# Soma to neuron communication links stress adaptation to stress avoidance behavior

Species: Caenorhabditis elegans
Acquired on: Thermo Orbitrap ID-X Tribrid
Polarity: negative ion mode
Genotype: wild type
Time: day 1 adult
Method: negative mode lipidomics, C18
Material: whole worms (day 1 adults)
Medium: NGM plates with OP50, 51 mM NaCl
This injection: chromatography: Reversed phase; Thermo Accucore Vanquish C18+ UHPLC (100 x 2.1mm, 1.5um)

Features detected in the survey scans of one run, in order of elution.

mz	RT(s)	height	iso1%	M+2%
501.2701	1087	6.5e4	-	-
531.2445	1087	5.6e4	-	-
432.2317	1087	5.4e4	-	-
505.2287	1087	5.3e4	-	-
575.3433	1087	5.1e4	-	-
403.2698	1087	4.7e4	-	-
443.1919	1087	4.6e4	-	-
452.1768	1087	4.6e4	-	-
602.5513	1088	1.4e5	-	-
459.2228	1088	1.0e5	-	-
355.1758	1088	1.0e5	-	-
319.1396	1088	9.6e4	-	-
329.2331	1088	7.8e4	-	-
475.2907	1088	6.4e4	-	-
437.2388	1088	6.4e4	-	-
353.1964	1088	6.2e4	-	-
311.2590	1088	5.9e4	-	-
371.2798	1088	5.7e4	-	-
257.2396	1088	5.3e4	-	-
332.1430	1088	5.3e4	-	-
299.2226	1088	5.2e4	-	-
325.1291	1088	5.1e4	-	-
315.2175	1088	5.1e4	-	-
485.2388	1088	4.9e4	-	-
295.1187	1088	4.8e4	-	-
462.2423	1088	4.8e4	-	-
418.2160	1088	4.7e4	-	-
644.5750	1090	4.8e5	54	-
730.6345	1090	4.8e5	56	-
750.6216	1090	3.7e5	42	-
882.6191	1090	3.4e5	-	-
654.6036	1090	2.9e5	-	-
343.1394	1090	1.2e5	-	-
321.1553	1090	1.1e5	-	-
337.2358	1090	1.0e5	-	-
256.1997	1090	7.3e4	-	-
463.3276	1090	7.3e4	-	-
271.0823	1090	7.2e4	-	-
355.2486	1090	5.4e4	-	-
683.1002	1090	4.8e4	-	-
420.2317	1090	4.6e4	-	-
770.6058	1092	2.3e5	69	-
339.1808	1093	4.8e4	-	-
638.6082	1095	2.3e5	-	-
1453.2357	1095	9.0e4	-	-
301.2170	1095	8.2e4	-	-
349.1864	1095	6.2e4	-	-
917.7312	1096	3.8e5	58	28
906.8472	1096	3.7e5	67	20
693.6134	1096	3.4e5	-	-
874.6337	1096	2.3e5	57	-
768.6353	1096	1.8e5	-	-
910.7339	1096	1.5e5	-	-
778.6168	1096	1.4e5	69	-
656.5752	1096	1.2e5	-	-
1341.2044	1096	1.2e5	-	-
770.4704	1096	1.0e5	81	-
768.6735	1096	9.5e4	-	-
373.1498	1096	9.1e4	-	-
714.6518	1098	4.7e5	-	-
742.6193	1098	3.7e5	-	-
734.6406	1098	3.4e5	42	-
740.6400	1098	2.6e5	-	-
1339.2034	1098	2.5e5	-	-
739.6202	1098	2.2e5	68	-
724.6083	1098	2.1e5	-	-
738.6239	1098	1.9e5	-	-
808.5976	1098	1.9e5	47	-
808.6663	1098	1.9e5	-	-
866.7075	1098	1.8e5	-	-
762.6229	1098	1.7e5	-	-
780.6340	1098	1.7e5	-	-
790.6224	1098	1.3e5	-	-
780.6722	1098	1.0e5	-	-
896.7169	1098	8.8e4	-	-
416.0215	1098	7.5e4	-	-
399.1656	1098	7.2e4	-	-
882.7014	1098	7.0e4	-	-
311.1134	1098	5.0e4	-	-
465.2337	1099	7.8e4	-	-
366.2703	1099	4.7e4	-	-
457.2802	1101	7.1e4	-	-
473.2015	1101	4.6e4	-	-
804.6712	1102	3.1e5	-	-
840.6909	1102	3.0e5	-	-
982.7161	1102	2.8e5	-	-
796.6283	1102	2.1e5	-	-
772.6182	1102	1.1e5	-	-
507.3539	1102	6.6e4	-	-
281.1393	1102	6.6e4	-	-
451.2181	1102	5.0e4	-	-
758.5783	1102	4.9e4	-	-
676.6237	1102	4.6e4	-	-
689.5715	1104	4.9e5	55	-
887.7210	1104	4.2e5	62	15
708.6142	1104	1.1e5	-	-
978.7159	1104	7.8e4	-	-
770.6058	1104	4.6e4	-	-
826.6321	1105	3.3e5	50	-
651.5565	1105	1.1e5	-	-
932.7398	1107	4.6e5	52	-
788.6167	1107	1.2e5	-	-
758.4701	1107	1.0e5	110	-
992.7673	1108	5.0e4	-	-
966.7515	1110	7.1e4	70	-
712.6467	1111	3.3e5	56	-
758.6004	1111	1.8e5	-	-
259.1548	1111	1.6e5	-	-
361.1499	1111	9.8e4	-	-
271.1549	1111	9.6e4	-	-
421.2075	1111	9.2e4	-	-
473.2834	1111	9.0e4	35	-
461.2751	1111	8.6e4	-	-
369.1914	1111	8.5e4	-	-
341.2329	1111	8.2e4	-	-
669.5666	1111	7.6e4	-	-
373.2227	1111	6.7e4	-	-
263.9496	1111	6.1e4	-	-
271.0823	1111	5.8e4	-	-
549.2913	1111	5.7e4	-	-
294.1789	1111	5.6e4	-	-
299.2015	1111	5.6e4	-	-
529.4623	1111	4.9e4	-	-
470.1876	1111	4.8e4	-	-
369.2642	1111	4.7e4	-	-
485.2753	1111	4.6e4	-	-
454.1926	1111	4.6e4	-	-
876.6472	1113	3.8e5	55	-
949.7575	1113	1.5e5	48	-
313.2382	1113	1.1e5	-	-
417.2489	1113	9.7e4	-	-
345.2278	1113	6.7e4	-	-
468.2812	1113	6.4e4	-	-
309.1704	1113	6.2e4	-	-
299.2588	1113	6.0e4	-	-
355.2121	1113	5.4e4	-	-
343.2485	1113	5.3e4	-	-
432.2315	1113	5.3e4	-	-
435.2595	1113	5.3e4	-	-
575.3069	1113	5.1e4	-	-
385.2957	1113	4.8e4	-	-
778.6167	1114	3.0e5	-	-
634.6125	1114	2.0e5	-	-
371.2071	1114	1.0e5	-	-
517.3014	1114	8.9e4	-	-
269.1756	1114	8.7e4	-	-
297.1706	1114	7.8e4	-	-
447.2595	1114	5.7e4	-	-
375.2384	1114	5.7e4	-	-
623.5724	1114	5.5e4	-	-
313.2018	1114	5.5e4	-	-
334.1587	1114	5.3e4	-	-
253.1806	1114	4.9e4	-	-
399.2747	1114	4.9e4	-	-
487.2180	1114	4.8e4	-	-
427.2332	1114	4.5e4	-	-
677.5720	1116	1.2e5	-	-
255.1599	1116	6.8e4	-	-
403.2697	1116	6.1e4	-	-
914.7286	1117	3.7e5	59	-
759.6457	1117	2.9e5	-	-
313.0782	1117	2.5e5	-	-
720.6502	1117	8.6e4	-	-
750.6606	1117	6.8e4	-	-
327.2175	1117	6.7e4	-	-
419.2646	1117	5.1e4	-	-
682.5977	1117	4.6e4	-	-
782.5961	1119	2.3e5	73	-
658.5906	1119	2.0e5	-	-
622.6121	1119	1.4e5	-	-
980.7663	1119	1.1e5	63	-
764.6376	1119	9.6e4	-	-
457.2074	1119	5.5e4	-	-
652.6244	1120	4.3e5	52	-
715.6199	1120	3.6e5	-	-
901.7362	1120	1.7e5	50	-
782.6865	1120	5.6e4	-	-
1493.9467	1122	9.0e4	-	-
1012.7714	1122	8.4e4	-	-
765.4781	1122	7.5e4	-	-
443.1918	1122	6.8e4	-	-
728.6682	1123	2.5e5	-	-
814.5833	1123	2.2e5	47	-
810.6816	1123	2.2e5	-	-
948.8941	1123	1.9e5	-	-
888.6506	1123	1.4e5	-	-
740.6403	1123	1.3e5	-	-
794.6490	1123	1.1e5	-	-
741.6431	1123	1.1e5	-	-
780.6726	1123	8.5e4	-	-
363.1656	1123	7.7e4	-	-
533.2964	1123	7.7e4	-	-
768.6713	1123	7.2e4	-	-
531.2807	1123	6.4e4	-	-
397.1862	1123	6.1e4	-	-
272.1219	1123	6.0e4	-	-
357.2278	1123	5.9e4	-	-
387.2747	1123	5.4e4	-	-
335.1709	1123	5.3e4	-	-
332.1430	1123	4.9e4	-	-
